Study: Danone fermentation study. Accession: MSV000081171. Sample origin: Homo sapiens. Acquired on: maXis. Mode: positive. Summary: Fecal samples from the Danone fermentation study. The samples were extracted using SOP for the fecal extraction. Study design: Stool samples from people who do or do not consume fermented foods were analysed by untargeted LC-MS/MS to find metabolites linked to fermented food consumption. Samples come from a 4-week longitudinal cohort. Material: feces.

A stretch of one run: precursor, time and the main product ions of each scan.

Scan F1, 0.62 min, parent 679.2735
| mass | I(rel) |
| :--- | :--- |
| 255.1211 | 4 |
| 337.1055 | 64 |
| 338.1216 | 13 |
| 345.1418 | 4 |
| 350.1352 | 5 |
| 365.1347 | 100 |
| 365.1887 | 6 |
| 366.1450 | 10 |
| 368.1175 | 5 |
| 370.0294 | 4 |
| 462.1174 | 6 |
| 514.7346 | 4 |
| 533.5822 | 5 |
| 560.0374 | 4 |

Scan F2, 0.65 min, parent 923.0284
| mass | I(rel) |
| :--- | :--- |
| 229.9215 | 11 |
| 247.9314 | 22 |
| 250.9105 | 19 |
| 321.9285 | 21 |
| 339.9391 | 11 |
| 341.9354 | 13 |
| 431.9531 | 11 |
| 433.9422 | 12 |
| 453.9483 | 11 |
| 565.9633 | 35 |
| 657.9680 | 14 |
| 677.9741 | 49 |
| 789.9915 | 100 |
| 790.9935 | 21 |

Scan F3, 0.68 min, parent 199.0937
| mass | I(rel) |
| :--- | :--- |
| 83.0539 | 7 |
| 99.0416 | 9 |
| 114.9701 | 6 |
| 139.0775 | 8 |
| 144.0437 | 9 |
| 165.9901 | 7 |
| 168.1034 | 6 |
| 172.0424 | 8 |
| 172.9717 | 5 |
| 174.1119 | 6 |
| 176.0053 | 10 |
| 187.0642 | 6 |
| 188.1065 | 10 |
| 199.0953 | 100 |

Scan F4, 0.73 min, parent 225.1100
| mass | I(rel) |
| :--- | :--- |
| 88.0457 | 6 |
| 126.0538 | 21 |
| 143.0005 | 5 |
| 145.1022 | 6 |
| 163.1123 | 6 |
| 170.0531 | 5 |
| 182.1004 | 5 |
| 202.9642 | 5 |
| 206.0815 | 6 |
| 207.0671 | 7 |
| 207.1161 | 10 |
| 210.0072 | 6 |
| 211.0479 | 5 |
| 225.1100 | 100 |

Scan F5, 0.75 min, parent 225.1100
| mass | I(rel) |
| :--- | :--- |
| 85.0652 | 4 |
| 126.0542 | 13 |
| 129.0536 | 4 |
| 132.0469 | 4 |
| 149.9855 | 5 |
| 164.1225 | 4 |
| 166.0439 | 5 |
| 171.0314 | 5 |
| 172.9529 | 6 |
| 189.1566 | 5 |
| 190.0385 | 6 |
| 207.0630 | 11 |
| 208.0963 | 4 |
| 225.1081 | 100 |

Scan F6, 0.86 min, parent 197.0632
| mass | I(rel) |
| :--- | :--- |
| 124.0233 | 11 |
| 127.0719 | 13 |
| 140.0435 | 22 |
| 141.0541 | 11 |
| 142.9825 | 8 |
| 145.0940 | 11 |
| 154.9315 | 7 |
| 158.9932 | 7 |
| 160.0768 | 12 |
| 160.9953 | 10 |
| 166.0579 | 11 |
| 182.0510 | 11 |
| 195.1295 | 11 |
| 197.0661 | 100 |

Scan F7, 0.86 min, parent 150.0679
| mass | I(rel) |
| :--- | :--- |
| 95.0464 | 11 |
| 98.9998 | 10 |
| 105.0328 | 100 |
| 106.0309 | 15 |
| 120.0743 | 10 |
| 122.0214 | 14 |
| 127.0372 | 16 |
| 128.0214 | 13 |
| 132.0026 | 12 |
| 135.1070 | 13 |
| 144.9833 | 11 |
| 145.0112 | 12 |
| 147.0346 | 12 |
| 150.0643 | 61 |

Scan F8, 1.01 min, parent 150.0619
| mass | I(rel) |
| :--- | :--- |
| 93.0724 | 12 |
| 101.9834 | 18 |
| 105.0333 | 100 |
| 106.0432 | 17 |
| 118.0473 | 21 |
| 128.0203 | 12 |
| 132.0016 | 26 |
| 135.0476 | 16 |
| 135.1033 | 16 |
| 150.0583 | 60 |

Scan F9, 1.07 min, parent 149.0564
| mass | I(rel) |
| :--- | :--- |
| 84.9597 | 2 |
| 99.0025 | 2 |
| 99.0441 | 1 |
| 105.0336 | 13 |
| 123.9877 | 2 |
| 126.0458 | 2 |
| 126.9992 | 2 |
| 134.0263 | 2 |
| 138.0472 | 1 |
| 149.0590 | 100 |

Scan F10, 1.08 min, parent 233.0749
| mass | I(rel) |
| :--- | :--- |
| 100.0775 | 4 |
| 126.0966 | 4 |
| 173.0525 | 5 |
| 175.0701 | 11 |
| 178.9993 | 5 |
| 182.9076 | 6 |
| 186.1002 | 6 |
| 187.0025 | 4 |
| 200.9840 | 4 |
| 209.0630 | 13 |
| 217.1270 | 6 |
| 231.0563 | 5 |
| 233.0781 | 100 |

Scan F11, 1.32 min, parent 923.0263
| mass | I(rel) |
| :--- | :--- |
| 229.9202 | 8 |
| 247.9327 | 23 |
| 250.9095 | 6 |
| 319.9316 | 8 |
| 321.9308 | 14 |
| 453.9512 | 10 |
| 454.9375 | 7 |
| 543.9619 | 8 |
| 565.9642 | 19 |
| 677.9794 | 32 |
| 678.9807 | 8 |
| 789.9911 | 47 |
| 790.9920 | 8 |
| 923.0128 | 100 |

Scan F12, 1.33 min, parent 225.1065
| mass | I(rel) |
| :--- | :--- |
| 112.9770 | 45 |
| 126.0539 | 100 |
| 138.9655 | 24 |
| 165.0892 | 24 |
| 174.9164 | 36 |
| 178.0523 | 39 |
| 182.9838 | 32 |
| 190.9620 | 30 |
| 193.0447 | 30 |
| 195.0714 | 27 |
| 221.0440 | 39 |

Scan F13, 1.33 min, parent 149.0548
| mass | I(rel) |
| :--- | :--- |
| 77.0386 | 18 |
| 95.0393 | 9 |
| 105.0361 | 100 |
| 106.0373 | 10 |
| 113.9623 | 16 |
| 118.0302 | 12 |
| 130.0078 | 10 |

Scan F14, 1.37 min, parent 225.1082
| mass | I(rel) |
| :--- | :--- |
| 105.0340 | 14 |
| 109.0667 | 5 |
| 126.0529 | 6 |
| 161.9713 | 5 |
| 162.0696 | 4 |
| 175.0034 | 4 |
| 179.1190 | 5 |
| 184.9691 | 5 |
| 185.9720 | 5 |
| 190.1331 | 5 |
| 191.0229 | 5 |
| 207.0654 | 4 |
| 219.0705 | 9 |
| 225.1094 | 100 |

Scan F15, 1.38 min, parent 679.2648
| mass | I(rel) |
| :--- | :--- |
| 244.1087 | 4 |
| 270.9542 | 5 |
| 301.0147 | 5 |
| 337.1048 | 59 |
| 338.0858 | 6 |
| 338.1104 | 7 |
| 358.0399 | 4 |
| 365.1359 | 100 |
| 366.1398 | 27 |
| 417.3830 | 4 |
| 423.0475 | 5 |
| 425.9800 | 4 |
| 437.4342 | 5 |
| 481.2255 | 4 |

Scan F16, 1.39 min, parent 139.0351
| mass | I(rel) |
| :--- | :--- |
| 92.9985 | 63 |
| 97.0649 | 66 |
| 98.9833 | 84 |
| 99.0082 | 71 |
| 116.9691 | 63 |
| 122.0948 | 47 |
| 125.0433 | 100 |
| 134.9430 | 47 |
| 139.0378 | 89 |

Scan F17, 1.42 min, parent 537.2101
| mass | I(rel) |
| :--- | :--- |
| 127.0429 | 4 |
| 198.9944 | 3 |
| 217.0341 | 3 |
| 223.0902 | 4 |
| 225.1108 | 31 |
| 282.0592 | 4 |
| 325.1781 | 4 |
| 337.1014 | 100 |
| 338.0764 | 6 |
| 338.1058 | 24 |
| 339.0958 | 4 |
| 371.9184 | 4 |
| 391.1956 | 3 |
| 464.8782 | 3 |

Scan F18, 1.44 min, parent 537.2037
| mass | I(rel) |
| :--- | :--- |
| 168.0120 | 3 |
| 193.1617 | 3 |
| 225.1089 | 15 |
| 273.0894 | 3 |
| 337.1047 | 100 |
| 338.1069 | 16 |
| 435.1331 | 4 |

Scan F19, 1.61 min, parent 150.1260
| mass | I(rel) |
| :--- | :--- |
| 95.0516 | 9 |
| 105.0337 | 72 |
| 106.0312 | 13 |
| 108.0919 | 14 |
| 123.1190 | 10 |
| 134.0983 | 11 |
| 135.1063 | 51 |
| 150.1266 | 100 |

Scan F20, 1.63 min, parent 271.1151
| mass | I(rel) |
| :--- | :--- |
| 119.0849 | 12 |
| 123.0325 | 9 |
| 151.1117 | 9 |
| 192.0426 | 10 |
| 195.1431 | 11 |
| 195.8015 | 10 |
| 212.0689 | 12 |
| 229.1185 | 10 |
| 230.0874 | 10 |
| 244.0235 | 9 |
| 260.0984 | 15 |
| 265.0907 | 11 |
| 269.1345 | 12 |
| 271.1157 | 100 |

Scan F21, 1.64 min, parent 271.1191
| mass | I(rel) |
| :--- | :--- |
| 136.0736 | 7 |
| 139.0349 | 9 |
| 147.0809 | 7 |
| 149.0592 | 10 |
| 184.0775 | 9 |
| 185.0604 | 6 |
| 192.0363 | 6 |
| 209.0669 | 8 |
| 216.0907 | 7 |
| 228.1120 | 9 |
| 237.0714 | 8 |
| 243.0215 | 7 |
| 254.1799 | 6 |
| 271.1188 | 100 |

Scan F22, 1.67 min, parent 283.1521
| mass | I(rel) |
| :--- | :--- |
| 83.0497 | 13 |
| 89.0393 | 7 |
| 91.0558 | 6 |
| 140.0368 | 6 |
| 149.0240 | 6 |
| 156.0781 | 9 |
| 187.1119 | 8 |
| 208.0079 | 6 |
| 214.1065 | 7 |
| 215.0237 | 6 |
| 217.0416 | 7 |
| 223.0565 | 8 |
| 257.0371 | 7 |
| 283.1508 | 100 |

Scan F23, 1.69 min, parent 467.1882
| mass | I(rel) |
| :--- | :--- |
| 205.0209 | 9 |
| 233.0833 | 15 |
| 248.0146 | 10 |
| 255.0529 | 13 |
| 263.0119 | 9 |
| 287.1334 | 9 |
| 311.1041 | 9 |
| 320.0390 | 9 |
| 322.0767 | 10 |
| 323.0713 | 10 |
| 335.1199 | 9 |
| 430.1353 | 10 |
| 464.2152 | 13 |
| 467.1885 | 100 |

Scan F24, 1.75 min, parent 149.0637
| mass | I(rel) |
| :--- | :--- |
| 93.0350 | 9 |
| 100.0813 | 5 |
| 105.0334 | 100 |
| 122.0197 | 5 |
| 130.0120 | 10 |

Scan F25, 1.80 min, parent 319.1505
| mass | I(rel) |
| :--- | :--- |
| 149.0599 | 18 |
| 151.0600 | 20 |
| 163.0419 | 10 |
| 176.1101 | 11 |
| 200.0858 | 10 |
| 203.1230 | 10 |
| 204.0490 | 24 |
| 230.0712 | 10 |
| 259.1264 | 20 |
| 261.1361 | 17 |
| 277.1323 | 25 |
| 291.0137 | 11 |
| 302.1235 | 13 |
| 319.1457 | 100 |

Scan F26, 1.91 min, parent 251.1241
| mass | I(rel) |
| :--- | :--- |
| 84.0801 | 5 |
| 105.0333 | 11 |
| 124.0493 | 5 |
| 125.1030 | 7 |
| 182.8516 | 7 |
| 194.0265 | 6 |
| 197.0194 | 9 |
| 202.1086 | 4 |
| 251.1237 | 100 |

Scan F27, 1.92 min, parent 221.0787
| mass | I(rel) |
| :--- | :--- |
| 105.0302 | 16 |
| 137.9204 | 9 |
| 160.9898 | 6 |
| 161.0708 | 11 |
| 173.1904 | 11 |
| 174.0482 | 9 |
| 179.0817 | 9 |
| 181.0848 | 8 |
| 192.1347 | 9 |
| 211.0558 | 6 |
| 213.0851 | 11 |
| 218.0783 | 10 |
| 219.0879 | 8 |
| 221.0751 | 100 |

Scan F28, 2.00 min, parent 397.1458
| mass | I(rel) |
| :--- | :--- |
| 167.0677 | 16 |
| 209.0796 | 47 |
| 210.0844 | 10 |
| 217.9865 | 6 |
| 221.0767 | 6 |
| 234.0849 | 15 |
| 235.0902 | 10 |
| 236.0958 | 6 |
| 258.0674 | 6 |
| 330.0902 | 6 |
| 335.1576 | 5 |
| 341.1439 | 6 |
| 363.1274 | 6 |
| 397.1457 | 100 |

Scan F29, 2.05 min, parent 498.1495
| mass | I(rel) |
| :--- | :--- |
| 115.0390 | 5 |
| 133.0507 | 14 |
| 153.0565 | 20 |
| 185.0807 | 100 |
| 186.0844 | 11 |
| 194.0584 | 6 |
| 197.0801 | 6 |
| 209.0807 | 18 |
| 227.0896 | 13 |
| 268.0691 | 4 |
| 281.1036 | 8 |
| 317.1203 | 8 |
| 347.1371 | 8 |
| 498.1513 | 33 |

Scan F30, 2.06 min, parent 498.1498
| mass | I(rel) |
| :--- | :--- |
| 115.0389 | 9 |
| 133.0495 | 25 |
| 153.0564 | 12 |
| 154.0612 | 16 |
| 185.0810 | 100 |
| 186.0863 | 15 |
| 209.0813 | 11 |
| 227.0884 | 18 |
| 251.1243 | 8 |
| 252.1345 | 7 |
| 281.1001 | 13 |
| 317.0830 | 12 |
| 317.1304 | 9 |
| 498.1514 | 71 |

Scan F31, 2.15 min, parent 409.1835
| mass | I(rel) |
| :--- | :--- |
| 95.0597 | 6 |
| 136.0635 | 14 |
| 143.0868 | 6 |
| 165.0529 | 7 |
| 207.1027 | 7 |
| 227.0520 | 7 |
| 233.1164 | 7 |
| 267.0563 | 7 |
| 279.1768 | 13 |
| 320.9125 | 8 |
| 347.1285 | 8 |
| 375.0433 | 6 |
| 391.1924 | 18 |
| 409.1825 | 100 |

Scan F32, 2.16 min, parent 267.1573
| mass | I(rel) |
| :--- | :--- |
| 91.0524 | 7 |
| 125.0614 | 6 |
| 146.1047 | 8 |
| 169.0802 | 7 |
| 177.1087 | 7 |
| 179.0672 | 6 |
| 189.0613 | 6 |
| 195.0916 | 6 |
| 209.1209 | 6 |
| 210.1456 | 8 |
| 231.0550 | 8 |
| 251.2586 | 7 |
| 255.0625 | 6 |
| 267.1547 | 100 |

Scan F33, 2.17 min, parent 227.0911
| mass | I(rel) |
| :--- | :--- |
| 123.0450 | 8 |
| 140.0473 | 24 |
| 149.0581 | 13 |
| 153.0555 | 14 |
| 155.0698 | 42 |
| 167.0733 | 7 |
| 171.0636 | 5 |
| 173.0819 | 20 |
| 181.0499 | 82 |
| 182.0509 | 13 |
| 187.0324 | 6 |
| 209.0786 | 41 |
| 210.1551 | 6 |
| 227.0889 | 100 |

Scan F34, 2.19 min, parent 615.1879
| mass | I(rel) |
| :--- | :--- |
| 301.0722 | 13 |
| 337.1052 | 100 |
| 338.1108 | 15 |
| 339.1096 | 3 |
| 339.1300 | 3 |

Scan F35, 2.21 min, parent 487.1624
| mass | I(rel) |
| :--- | :--- |
| 209.0782 | 46 |
| 210.0814 | 7 |
| 301.0722 | 100 |
| 302.0749 | 18 |
| 303.0656 | 5 |

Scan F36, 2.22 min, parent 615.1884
| mass | I(rel) |
| :--- | :--- |
| 271.1031 | 3 |
| 300.9965 | 4 |
| 301.0764 | 21 |
| 302.0775 | 5 |
| 309.1696 | 3 |
| 310.2421 | 3 |
| 337.1034 | 100 |
| 338.1096 | 23 |
| 339.1200 | 8 |
| 612.2486 | 3 |

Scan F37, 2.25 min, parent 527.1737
| mass | I(rel) |
| :--- | :--- |
| 127.0433 | 6 |
| 220.0698 | 4 |
| 239.1214 | 4 |
| 263.1087 | 4 |
| 265.1413 | 5 |
| 281.1422 | 5 |
| 283.1362 | 5 |
| 337.0994 | 10 |
| 338.1133 | 5 |
| 367.1749 | 4 |
| 399.2202 | 4 |
| 437.0664 | 6 |
| 465.1754 | 8 |
| 527.1762 | 100 |

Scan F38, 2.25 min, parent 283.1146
| mass | I(rel) |
| :--- | :--- |
| 107.0889 | 15 |
| 118.8416 | 11 |
| 144.9959 | 9 |
| 149.0107 | 9 |
| 155.0369 | 7 |
| 172.0603 | 13 |
| 220.1095 | 8 |
| 225.1205 | 14 |
| 265.0995 | 8 |
| 265.1356 | 21 |
| 267.1120 | 11 |
| 267.1580 | 8 |
| 281.1346 | 15 |
| 283.1124 | 100 |

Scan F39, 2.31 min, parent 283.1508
| mass | I(rel) |
| :--- | :--- |
| 111.0568 | 2 |
| 127.1119 | 2 |
| 129.0521 | 2 |
| 167.1051 | 3 |
| 172.0612 | 3 |
| 193.1595 | 2 |
| 221.1317 | 2 |
| 245.0872 | 2 |
| 251.1350 | 2 |
| 265.1423 | 6 |
| 266.1463 | 2 |
| 274.1392 | 2 |
| 281.1355 | 13 |
| 283.1523 | 100 |

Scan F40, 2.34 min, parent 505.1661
| mass | I(rel) |
| :--- | :--- |
| 104.0605 | 6 |
| 151.0395 | 7 |
| 249.0888 | 8 |
| 255.0838 | 6 |
| 265.1378 | 7 |
| 297.1359 | 11 |
| 303.0837 | 6 |
| 315.0844 | 6 |
| 317.0844 | 5 |
| 327.1143 | 7 |
| 380.1259 | 10 |
| 406.0936 | 7 |
| 503.2636 | 7 |
| 505.1672 | 100 |

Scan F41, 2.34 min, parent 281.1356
| mass | I(rel) |
| :--- | :--- |
| 87.1013 | 4 |
| 121.0872 | 4 |
| 137.0578 | 6 |
| 138.0511 | 6 |
| 159.0770 | 6 |
| 167.0682 | 4 |
| 182.0526 | 4 |
| 217.1320 | 6 |
| 223.1396 | 6 |
| 251.0633 | 7 |
| 263.1350 | 5 |
| 265.1446 | 11 |
| 279.0906 | 7 |
| 281.1366 | 100 |

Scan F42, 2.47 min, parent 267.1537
| mass | I(rel) |
| :--- | :--- |
| 83.0820 | 7 |
| 137.0741 | 6 |
| 157.0653 | 10 |
| 168.0671 | 5 |
| 181.1271 | 6 |
| 191.1339 | 5 |
| 203.1184 | 5 |
| 208.0875 | 7 |
| 219.1068 | 6 |
| 230.1473 | 6 |
| 240.0627 | 5 |
| 249.1097 | 15 |
| 265.1176 | 7 |
| 267.1561 | 100 |

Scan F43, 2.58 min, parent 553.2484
| mass | I(rel) |
| :--- | :--- |
| 164.9414 | 9 |
| 181.0489 | 19 |
| 192.0785 | 13 |
| 239.1117 | 12 |
| 265.1474 | 12 |
| 267.1593 | 21 |
| 279.0966 | 10 |
| 285.0286 | 9 |
| 309.1697 | 10 |
| 337.1090 | 61 |
| 338.1099 | 21 |
| 365.1361 | 10 |
| 551.1931 | 10 |
| 553.2460 | 100 |

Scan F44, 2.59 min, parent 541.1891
| mass | I(rel) |
| :--- | :--- |
| 181.0491 | 18 |
| 184.0641 | 7 |
| 195.1054 | 8 |
| 235.0984 | 7 |
| 249.0893 | 6 |
| 267.1532 | 8 |
| 337.1035 | 11 |
| 339.1553 | 7 |
| 479.1931 | 17 |
| 481.1605 | 7 |
| 507.9958 | 7 |
| 524.9446 | 6 |
| 539.2699 | 9 |
| 541.1901 | 100 |

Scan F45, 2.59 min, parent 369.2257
| mass | I(rel) |
| :--- | :--- |
| 154.0871 | 8 |
| 155.0771 | 7 |
| 156.1113 | 6 |
| 212.0891 | 7 |
| 226.0471 | 10 |
| 231.0674 | 10 |
| 256.1346 | 8 |
| 275.1530 | 7 |
| 289.0873 | 7 |
| 351.2280 | 12 |
| 367.1007 | 9 |
| 367.1724 | 15 |
| 367.2162 | 12 |
| 369.2246 | 100 |

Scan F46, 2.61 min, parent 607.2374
| mass | I(rel) |
| :--- | :--- |
| 181.0473 | 7 |
| 265.1394 | 9 |
| 291.1112 | 8 |
| 293.1410 | 5 |
| 337.1029 | 12 |
| 337.1634 | 6 |
| 365.1378 | 26 |
| 366.1340 | 8 |
| 411.1114 | 6 |
| 445.1911 | 9 |
| 604.3547 | 9 |
| 605.2104 | 9 |
| 605.3539 | 8 |
| 607.2344 | 100 |

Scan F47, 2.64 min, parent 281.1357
| mass | I(rel) |
| :--- | :--- |
| 97.1031 | 9 |
| 125.0946 | 11 |
| 136.0545 | 9 |
| 151.0126 | 11 |
| 152.1129 | 9 |
| 163.0773 | 26 |
| 173.0805 | 10 |
| 177.1758 | 9 |
| 201.0300 | 10 |
| 203.1001 | 10 |
| 229.1597 | 9 |
| 251.1287 | 20 |
| 254.1028 | 9 |
| 281.1349 | 100 |

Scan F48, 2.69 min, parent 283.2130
| mass | I(rel) |
| :--- | :--- |
| 112.0873 | 93 |
| 113.0891 | 9 |
| 120.0852 | 11 |
| 123.0433 | 36 |
| 124.0453 | 9 |
| 125.0940 | 9 |
| 136.0740 | 9 |
| 137.0959 | 13 |
| 156.1069 | 10 |
| 167.0745 | 10 |
| 234.0983 | 10 |
| 251.1240 | 12 |
| 265.0756 | 8 |
| 283.2119 | 100 |

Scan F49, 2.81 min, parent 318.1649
| mass | I(rel) |
| :--- | :--- |
| 89.0580 | 4 |
| 99.0471 | 4 |
| 124.0798 | 3 |
| 141.0894 | 6 |
| 149.0567 | 13 |
| 150.0606 | 19 |
| 151.0658 | 5 |
| 177.0106 | 4 |
| 197.0699 | 4 |
| 206.0782 | 4 |
| 235.0893 | 3 |
| 241.1171 | 6 |
| 316.1505 | 5 |
| 318.1647 | 100 |

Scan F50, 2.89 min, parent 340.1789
| mass | I(rel) |
| :--- | :--- |
| 105.0340 | 7 |
| 131.0700 | 6 |
| 137.0491 | 6 |
| 153.0969 | 7 |
| 163.0758 | 30 |
| 177.1112 | 9 |
| 179.0751 | 7 |
| 182.0820 | 14 |
| 210.1211 | 7 |
| 215.0870 | 6 |
| 261.1508 | 6 |
| 274.0845 | 6 |
| 338.1057 | 56 |
| 340.1779 | 100 |

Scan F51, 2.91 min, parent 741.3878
| mass | I(rel) |
| :--- | :--- |
| 89.0563 | 2 |
| 125.0586 | 1 |
| 205.0845 | 1 |
| 218.1493 | 1 |
| 247.0831 | 1 |
| 339.1199 | 1 |
| 365.1282 | 1 |
| 394.1903 | 1 |
| 566.6348 | 1 |
| 591.5726 | 1 |
| 600.6976 | 1 |
| 737.4291 | 1 |
| 739.4468 | 1 |
| 741.3875 | 100 |

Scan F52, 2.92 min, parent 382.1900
| mass | I(rel) |
| :--- | :--- |
| 167.0736 | 5 |
| 203.0696 | 3 |
| 220.0435 | 3 |
| 237.0247 | 3 |
| 248.1398 | 6 |
| 252.1295 | 3 |
| 267.1141 | 3 |
| 291.0970 | 3 |
| 319.0939 | 3 |
| 365.1947 | 3 |
| 379.6789 | 7 |
| 380.1803 | 3 |
| 380.2054 | 4 |
| 382.1896 | 100 |

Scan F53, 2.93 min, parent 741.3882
| mass | I(rel) |
| :--- | :--- |
| 155.0944 | 4 |
| 173.0561 | 3 |
| 180.0860 | 6 |
| 209.0829 | 3 |
| 265.1049 | 4 |
| 283.1703 | 4 |
| 301.1958 | 3 |
| 337.1091 | 7 |
| 353.1521 | 4 |
| 381.1887 | 4 |
| 425.1997 | 5 |
| 431.1356 | 5 |
| 466.6541 | 4 |
| 741.3872 | 100 |

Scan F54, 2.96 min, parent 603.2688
| mass | I(rel) |
| :--- | :--- |
| 209.0478 | 3 |
| 227.0588 | 15 |
| 245.0698 | 34 |
| 246.0745 | 4 |
| 263.0805 | 39 |
| 264.0845 | 3 |
| 415.1635 | 100 |
| 416.1674 | 18 |
| 419.1679 | 4 |
| 433.1736 | 4 |

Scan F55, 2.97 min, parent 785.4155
| mass | I(rel) |
| :--- | :--- |
| 89.0622 | 3 |
| 134.0870 | 2 |
| 307.1516 | 2 |
| 309.1721 | 2 |
| 365.1617 | 2 |
| 365.1888 | 2 |
| 367.2177 | 4 |
| 451.1546 | 2 |
| 466.1923 | 2 |
| 473.1409 | 2 |
| 531.3249 | 2 |
| 599.2773 | 3 |
| 782.4772 | 2 |
| 785.4157 | 100 |

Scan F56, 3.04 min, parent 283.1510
| mass | I(rel) |
| :--- | :--- |
| 97.0670 | 2 |
| 107.0477 | 7 |
| 107.0817 | 3 |
| 127.0729 | 3 |
| 133.0639 | 4 |
| 141.0934 | 2 |
| 147.0805 | 14 |
| 148.0854 | 3 |
| 187.1067 | 5 |
| 188.1122 | 3 |
| 199.0878 | 3 |
| 249.1201 | 3 |
| 281.1565 | 7 |
| 283.1524 | 100 |

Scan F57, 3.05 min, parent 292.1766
| mass | I(rel) |
| :--- | :--- |
| 123.0839 | 4 |
| 136.0611 | 51 |
| 137.0457 | 40 |
| 146.0491 | 4 |
| 149.0932 | 4 |
| 157.0876 | 5 |
| 174.0743 | 4 |
| 183.0828 | 4 |
| 187.1526 | 4 |
| 199.0577 | 4 |
| 209.1157 | 4 |
| 270.0316 | 4 |
| 273.1025 | 7 |
| 292.1764 | 100 |

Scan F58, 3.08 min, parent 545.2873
| mass | I(rel) |
| :--- | :--- |
| 133.0840 | 7 |
| 177.1140 | 5 |
| 181.0480 | 7 |
| 233.0763 | 10 |
| 337.1045 | 32 |
| 338.1073 | 7 |
| 343.0994 | 6 |
| 393.2034 | 5 |
| 534.2956 | 13 |
| 534.8010 | 7 |
| 542.2799 | 25 |
| 542.7815 | 10 |
| 543.1849 | 7 |
| 545.2888 | 100 |

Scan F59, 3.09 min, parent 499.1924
| mass | I(rel) |
| :--- | :--- |
| 131.0866 | 5 |
| 133.0860 | 7 |
| 173.0825 | 9 |
| 225.1121 | 5 |
| 233.0669 | 5 |
| 259.1546 | 6 |
| 309.1768 | 8 |
| 313.0945 | 6 |
| 317.1696 | 8 |
| 352.1363 | 5 |
| 360.2240 | 5 |
| 497.1490 | 14 |
| 497.2787 | 5 |
| 499.1966 | 100 |

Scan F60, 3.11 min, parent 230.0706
| mass | I(rel) |
| :--- | :--- |
| 105.0332 | 69 |
| 106.0371 | 13 |
| 149.0587 | 29 |
| 150.0630 | 15 |
| 160.9919 | 7 |
| 163.0267 | 8 |
| 179.0015 | 13 |
| 181.0384 | 7 |
| 197.0125 | 31 |
| 207.0539 | 7 |
| 215.0216 | 55 |
| 216.0241 | 5 |
| 225.0628 | 6 |
| 230.0703 | 100 |

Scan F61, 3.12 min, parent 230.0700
| mass | I(rel) |
| :--- | :--- |
| 105.0331 | 60 |
| 106.0360 | 7 |
| 149.0596 | 20 |
| 150.0617 | 19 |
| 160.9905 | 7 |
| 163.0277 | 9 |
| 179.0014 | 18 |
| 181.0376 | 7 |
| 197.0115 | 23 |
| 207.0547 | 5 |
| 212.1000 | 5 |
| 215.0224 | 40 |
| 225.0633 | 8 |
| 230.0700 | 100 |

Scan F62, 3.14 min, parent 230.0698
| mass | I(rel) |
| :--- | :--- |
| 95.0491 | 4 |
| 105.0335 | 60 |
| 106.0363 | 5 |
| 149.0600 | 14 |
| 150.0627 | 14 |
| 160.9907 | 4 |
| 163.0276 | 7 |
| 179.0011 | 15 |
| 181.0403 | 4 |
| 197.0119 | 25 |
| 207.0521 | 6 |
| 215.0225 | 35 |
| 225.0645 | 8 |
| 230.0707 | 100 |

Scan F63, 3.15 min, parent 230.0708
| mass | I(rel) |
| :--- | :--- |
| 105.0335 | 78 |
| 106.0384 | 9 |
| 118.9797 | 12 |
| 149.0613 | 26 |
| 150.0622 | 36 |
| 163.0276 | 13 |
| 179.0002 | 28 |
| 197.0137 | 42 |
| 207.0522 | 29 |
| 212.1062 | 12 |
| 215.0244 | 45 |
| 216.0251 | 10 |
| 216.0902 | 13 |
| 230.0713 | 100 |

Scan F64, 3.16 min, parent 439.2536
| mass | I(rel) |
| :--- | :--- |
| 89.0602 | 23 |
| 133.0856 | 20 |
| 144.0769 | 8 |
| 146.0951 | 4 |
| 166.0916 | 9 |
| 177.1110 | 9 |
| 188.1048 | 10 |
| 199.1266 | 3 |
| 210.1172 | 4 |
| 221.1369 | 6 |
| 233.0780 | 100 |
| 243.1497 | 3 |
| 437.2528 | 8 |

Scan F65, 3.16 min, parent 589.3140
| mass | I(rel) |
| :--- | :--- |
| 89.0596 | 14 |
| 133.0848 | 13 |
| 151.0967 | 5 |
| 177.1143 | 5 |
| 305.1548 | 7 |
| 365.1306 | 7 |
| 393.2100 | 6 |
| 578.3248 | 31 |
| 578.8191 | 12 |
| 586.3021 | 21 |
| 586.8199 | 24 |
| 587.2250 | 5 |
| 587.2935 | 9 |
| 589.3141 | 100 |

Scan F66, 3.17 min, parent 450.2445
| mass | I(rel) |
| :--- | :--- |
| 89.0602 | 6 |
| 133.0826 | 10 |
| 144.0773 | 8 |
| 166.0931 | 5 |
| 188.1042 | 11 |
| 233.0756 | 5 |
| 239.0622 | 4 |
| 439.2626 | 6 |
| 440.2486 | 4 |
| 447.2224 | 5 |
| 447.7475 | 11 |
| 448.2393 | 6 |
| 448.7216 | 4 |
| 450.2418 | 100 |

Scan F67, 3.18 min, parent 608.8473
| mass | I(rel) |
| :--- | :--- |
| 89.0611 | 34 |
| 133.0811 | 45 |
| 327.1828 | 13 |
| 337.2078 | 13 |
| 345.1810 | 13 |
| 393.1995 | 16 |
| 417.0784 | 18 |
| 471.2734 | 14 |
| 481.2642 | 16 |
| 556.8163 | 14 |
| 598.8564 | 14 |
| 600.3375 | 100 |
| 600.8356 | 65 |
| 601.3401 | 19 |

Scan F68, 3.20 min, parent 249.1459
| mass | I(rel) |
| :--- | :--- |
| 96.0804 | 13 |
| 109.0615 | 12 |
| 119.0869 | 12 |
| 133.1022 | 13 |
| 148.1210 | 11 |
| 149.0597 | 18 |
| 163.0927 | 12 |
| 178.0771 | 17 |
| 197.0129 | 18 |
| 215.0242 | 22 |
| 230.1409 | 22 |
| 239.1565 | 16 |
| 242.0773 | 16 |
| 249.1466 | 100 |

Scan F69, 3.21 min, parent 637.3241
| mass | I(rel) |
| :--- | :--- |
| 269.1304 | 7 |
| 270.1355 | 5 |
| 271.1417 | 10 |
| 285.1586 | 9 |
| 329.1504 | 5 |
| 343.1657 | 56 |
| 344.1730 | 100 |
| 345.1744 | 20 |
| 469.2591 | 15 |
| 512.2417 | 5 |
| 633.8401 | 16 |
| 634.3423 | 7 |
| 635.3448 | 4 |
| 637.3254 | 98 |

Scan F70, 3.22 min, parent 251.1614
| mass | I(rel) |
| :--- | :--- |
| 80.0475 | 2 |
| 85.0665 | 2 |
| 135.1150 | 3 |
| 141.0862 | 2 |
| 165.1325 | 2 |
| 186.0461 | 2 |
| 199.1088 | 2 |
| 204.1732 | 3 |
| 207.0787 | 3 |
| 218.2564 | 2 |
| 228.1697 | 2 |
| 231.1398 | 2 |
| 233.1548 | 4 |
| 251.1609 | 100 |

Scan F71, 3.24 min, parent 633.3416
| mass | I(rel) |
| :--- | :--- |
| 89.0609 | 7 |
| 133.0866 | 8 |
| 137.0584 | 7 |
| 177.1133 | 7 |
| 343.1678 | 8 |
| 344.1689 | 14 |
| 393.2061 | 8 |
| 622.3523 | 15 |
| 622.8472 | 12 |
| 630.2180 | 7 |
| 630.3336 | 34 |
| 630.8408 | 19 |
| 631.3404 | 13 |
| 633.3400 | 100 |

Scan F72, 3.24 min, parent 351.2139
| mass | I(rel) |
| :--- | :--- |
| 99.0450 | 3 |
| 148.0772 | 5 |
| 167.0354 | 3 |
| 215.1465 | 3 |
| 235.0911 | 6 |
| 273.1323 | 3 |
| 293.0784 | 4 |
| 293.1301 | 5 |
| 294.1589 | 5 |
| 297.1397 | 5 |
| 320.1343 | 3 |
| 333.1996 | 11 |
| 349.1778 | 17 |
| 351.2145 | 100 |

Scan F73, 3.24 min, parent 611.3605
| mass | I(rel) |
| :--- | :--- |
| 89.0597 | 89 |
| 133.0832 | 100 |
| 166.0874 | 36 |
| 177.1146 | 66 |
| 195.1244 | 47 |
| 241.1300 | 39 |
| 243.1233 | 36 |
| 335.1988 | 45 |
| 338.1922 | 36 |
| 345.1836 | 35 |
| 399.0694 | 32 |
| 600.8447 | 31 |
| 609.2503 | 34 |
| 609.3209 | 59 |

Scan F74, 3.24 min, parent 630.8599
| mass | I(rel) |
| :--- | :--- |
| 83.0486 | 24 |
| 89.0606 | 63 |
| 133.0867 | 49 |
| 155.0714 | 24 |
| 177.1120 | 80 |
| 243.1199 | 29 |
| 337.1021 | 25 |
| 349.1788 | 33 |
| 393.2122 | 24 |
| 437.2328 | 38 |
| 611.3645 | 25 |
| 622.3453 | 73 |
| 622.8473 | 100 |
| 630.8600 | 57 |

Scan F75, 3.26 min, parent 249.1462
| mass | I(rel) |
| :--- | :--- |
| 83.0112 | 3 |
| 98.0967 | 4 |
| 109.1005 | 3 |
| 117.0668 | 4 |
| 123.0820 | 4 |
| 179.0033 | 3 |
| 181.0541 | 3 |
| 189.0068 | 4 |
| 203.0981 | 3 |
| 207.1770 | 4 |
| 208.9840 | 4 |
| 209.1017 | 4 |
| 219.1104 | 3 |
| 249.1474 | 100 |

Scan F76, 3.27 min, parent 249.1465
| mass | I(rel) |
| :--- | :--- |
| 89.0576 | 5 |
| 153.0253 | 6 |
| 185.1321 | 5 |
| 189.0943 | 5 |
| 191.1048 | 5 |
| 197.0094 | 4 |
| 198.0231 | 6 |
| 209.0388 | 5 |
| 210.0927 | 7 |
| 230.1523 | 4 |
| 232.1684 | 6 |
| 233.1237 | 6 |
| 241.0390 | 6 |
| 249.1466 | 100 |

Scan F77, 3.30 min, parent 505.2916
| mass | I(rel) |
| :--- | :--- |
| 87.0451 | 14 |
| 89.0595 | 100 |
| 133.0849 | 98 |
| 155.1000 | 14 |
| 164.1035 | 19 |
| 166.0879 | 30 |
| 177.1117 | 43 |
| 188.1023 | 17 |
| 221.1379 | 25 |
| 232.1372 | 17 |
| 233.0795 | 16 |
| 265.1615 | 15 |
| 278.1007 | 17 |
| 505.2952 | 17 |

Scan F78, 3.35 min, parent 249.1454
| mass | I(rel) |
| :--- | :--- |
| 89.0591 | 2 |
| 90.9750 | 2 |
| 149.0537 | 2 |
| 174.0788 | 2 |
| 185.0826 | 2 |
| 191.1021 | 4 |
| 198.0628 | 2 |
| 203.0402 | 2 |
| 205.1013 | 2 |
| 221.0892 | 2 |
| 231.0354 | 2 |
| 231.1451 | 2 |
| 241.0734 | 2 |
| 249.1466 | 100 |

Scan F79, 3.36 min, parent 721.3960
| mass | I(rel) |
| :--- | :--- |
| 133.0853 | 18 |
| 181.0501 | 15 |
| 277.0946 | 13 |
| 343.1052 | 11 |
| 365.1501 | 15 |
| 379.2129 | 11 |
| 393.2120 | 13 |
| 710.4000 | 19 |
| 710.8942 | 19 |
| 711.3935 | 15 |
| 718.3887 | 17 |
| 718.9232 | 25 |
| 719.8838 | 12 |
| 721.3958 | 100 |

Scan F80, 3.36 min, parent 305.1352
| mass | I(rel) |
| :--- | :--- |
| 83.0850 | 10 |
| 108.0602 | 10 |
| 109.0607 | 11 |
| 137.0574 | 12 |
| 145.1001 | 9 |
| 165.0328 | 9 |
| 171.1212 | 13 |
| 197.1248 | 11 |
| 234.0397 | 10 |
| 235.0955 | 10 |
| 238.1180 | 10 |
| 247.1337 | 10 |
| 261.1488 | 14 |
| 305.1367 | 100 |

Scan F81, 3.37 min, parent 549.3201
| mass | I(rel) |
| :--- | :--- |
| 89.0594 | 29 |
| 133.0842 | 35 |
| 144.0759 | 5 |
| 166.0877 | 12 |
| 177.1109 | 20 |
| 188.1022 | 20 |
| 210.1180 | 8 |
| 233.0794 | 18 |
| 254.1404 | 6 |
| 276.1571 | 8 |
| 337.1038 | 100 |
| 338.1060 | 21 |
| 546.8467 | 6 |
| 549.3144 | 9 |

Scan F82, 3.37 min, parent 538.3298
| mass | I(rel) |
| :--- | :--- |
| 87.0436 | 20 |
| 89.0606 | 99 |
| 124.0835 | 26 |
| 133.0854 | 100 |
| 155.1091 | 27 |
| 177.1106 | 65 |
| 199.1212 | 18 |
| 221.1432 | 36 |
| 225.1067 | 18 |
| 337.0990 | 58 |
| 365.1421 | 20 |
| 535.2812 | 31 |
| 536.2873 | 18 |
| 536.3222 | 21 |

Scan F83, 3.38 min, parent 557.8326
| mass | I(rel) |
| :--- | :--- |
| 89.0597 | 62 |
| 124.0779 | 41 |
| 133.0849 | 48 |
| 144.0779 | 72 |
| 166.0920 | 41 |
| 177.1116 | 100 |
| 188.1034 | 46 |
| 199.0929 | 38 |
| 232.1325 | 39 |
| 298.1728 | 39 |
| 549.3193 | 65 |
| 555.2448 | 42 |
| 555.2915 | 60 |
| 557.8336 | 86 |

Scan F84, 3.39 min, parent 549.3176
| mass | I(rel) |
| :--- | :--- |
| 89.0602 | 17 |
| 133.0829 | 7 |
| 177.1123 | 4 |
| 188.1030 | 4 |
| 221.1412 | 6 |
| 233.0791 | 20 |
| 265.1548 | 4 |
| 303.1303 | 4 |
| 337.1041 | 100 |
| 338.1077 | 27 |
| 339.1139 | 5 |
| 340.1122 | 4 |
| 363.0197 | 4 |
| 549.3179 | 7 |

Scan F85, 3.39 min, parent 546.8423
| mass | I(rel) |
| :--- | :--- |
| 89.0596 | 3 |
| 133.0845 | 5 |
| 232.1348 | 4 |
| 233.0746 | 14 |
| 293.1440 | 4 |
| 337.0518 | 3 |
| 337.1045 | 100 |
| 338.1059 | 21 |
| 414.3140 | 3 |
| 488.1679 | 3 |
| 515.9224 | 3 |
| 544.2958 | 6 |
| 544.8044 | 7 |
| 545.2880 | 5 |

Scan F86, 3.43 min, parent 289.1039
| mass | I(rel) |
| :--- | :--- |
| 95.0812 | 6 |
| 118.0684 | 6 |
| 152.1848 | 6 |
| 155.0931 | 6 |
| 165.0707 | 6 |
| 184.0760 | 7 |
| 185.1191 | 6 |
| 206.9716 | 7 |
| 231.0634 | 13 |
| 244.1678 | 7 |
| 247.0856 | 7 |
| 271.1104 | 7 |
| 271.1516 | 10 |
| 289.1054 | 100 |

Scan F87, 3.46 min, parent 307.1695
| mass | I(rel) |
| :--- | :--- |
| 107.0477 | 69 |
| 108.0502 | 15 |
| 131.0493 | 78 |
| 133.0651 | 48 |
| 133.1024 | 14 |
| 140.1080 | 14 |
| 173.0982 | 25 |
| 187.1097 | 40 |
| 231.1724 | 16 |
| 263.0735 | 12 |
| 263.1150 | 20 |
| 290.2139 | 14 |
| 291.1916 | 14 |
| 307.1721 | 100 |

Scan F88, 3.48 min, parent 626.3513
| mass | I(rel) |
| :--- | :--- |
| 89.0608 | 16 |
| 177.1143 | 9 |
| 188.1014 | 12 |
| 285.1591 | 18 |
| 301.1564 | 16 |
| 343.1666 | 22 |
| 344.1700 | 48 |
| 468.2487 | 35 |
| 469.2530 | 14 |
| 593.3330 | 60 |
| 594.3385 | 26 |
| 623.3427 | 8 |
| 624.3730 | 24 |
| 626.3546 | 100 |

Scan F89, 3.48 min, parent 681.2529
| mass | I(rel) |
| :--- | :--- |
| 249.1125 | 8 |
| 337.1045 | 59 |
| 338.1031 | 35 |
| 353.1340 | 7 |
| 365.1370 | 100 |
| 365.1918 | 10 |
| 366.0966 | 7 |
| 366.1394 | 24 |
| 367.1500 | 8 |
| 368.2116 | 8 |
| 383.2071 | 8 |
| 505.1637 | 7 |
| 633.2267 | 8 |
| 681.2490 | 61 |

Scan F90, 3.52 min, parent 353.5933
| mass | I(rel) |
| :--- | :--- |
| 78.0326 | 5 |
| 106.0285 | 55 |
| 107.0347 | 5 |
| 124.0394 | 100 |
| 125.0432 | 4 |
| 153.0892 | 3 |
| 351.1784 | 5 |
| 351.2194 | 7 |

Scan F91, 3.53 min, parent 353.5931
| mass | I(rel) |
| :--- | :--- |
| 78.0331 | 3 |
| 106.0283 | 49 |
| 124.0389 | 100 |
| 125.0426 | 8 |
| 229.0635 | 3 |
| 351.2161 | 10 |
